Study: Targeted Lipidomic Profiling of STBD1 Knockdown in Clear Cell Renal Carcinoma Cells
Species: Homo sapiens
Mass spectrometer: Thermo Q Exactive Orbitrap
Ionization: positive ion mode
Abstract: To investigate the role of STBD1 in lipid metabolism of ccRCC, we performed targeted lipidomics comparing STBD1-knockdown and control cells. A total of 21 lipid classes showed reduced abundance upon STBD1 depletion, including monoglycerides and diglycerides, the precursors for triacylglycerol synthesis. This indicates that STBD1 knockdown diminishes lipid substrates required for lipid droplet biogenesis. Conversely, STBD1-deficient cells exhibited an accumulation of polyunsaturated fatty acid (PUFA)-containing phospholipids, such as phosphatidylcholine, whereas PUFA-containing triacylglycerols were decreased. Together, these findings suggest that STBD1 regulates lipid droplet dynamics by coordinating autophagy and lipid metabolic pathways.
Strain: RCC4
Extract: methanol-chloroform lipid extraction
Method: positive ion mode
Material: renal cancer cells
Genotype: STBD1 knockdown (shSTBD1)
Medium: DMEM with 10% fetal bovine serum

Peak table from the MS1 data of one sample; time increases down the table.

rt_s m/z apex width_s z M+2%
660 1309.8106 9.7e4 6 - -
660 536.6136 7.5e4 6 - -
660 848.4936 5.1e4 14 - -
662 739.5712 1.5e5 6 - -
662 782.6509 1.4e5 6 - -
662 561.6089 8.1e4 8 - -
662 926.5094 6.2e4 19 1 -
662 647.5016 5.3e4 6 - -
662 722.5286 3.6e4 67 - -
662 869.5605 3.3e4 13 1 -
662 875.5117 2.9e4 8 - -
663 641.5123 3.4e5 10 1 -
663 623.6449 1.8e5 6 1 -
663 662.6929 1.7e5 11 1 -
663 821.6547 1.1e5 18 - -
663 816.5496 9.6e4 23 1 -
663 577.4808 8.8e4 6 - -
663 733.7284 5.7e4 8 1 -
663 566.6242 5.5e4 6 - -
663 673.5166 4.2e4 7 - -
663 848.6180 3.3e4 6 - -
663 905.6058 2.7e4 12 - -
665 626.5147 6.4e5 8 1 -
665 1198.0926 4.3e5 5 - -
665 799.6703 3.2e5 10 1 13
665 599.4919 1.8e5 13 2 -
665 813.6854 1.3e5 15 1 -
665 800.5558 3.3e4 15 - -
665 694.4970 2.8e4 8 - -
667 609.5347 4.4e5 8 - -
667 848.6539 2.1e5 21 1 -
667 806.8196 2.1e5 18 1 18
667 605.5855 1.6e5 7 - -
667 678.5280 1.3e5 7 1 -
667 757.5934 1.2e5 10 - -
667 226.9514 9.6e4 28 - -
667 1197.7969 9.4e4 8 1 -
667 299.2581 8.0e4 10 - -
667 1175.8163 5.9e4 7 - -
667 662.5725 5.7e4 7 - -
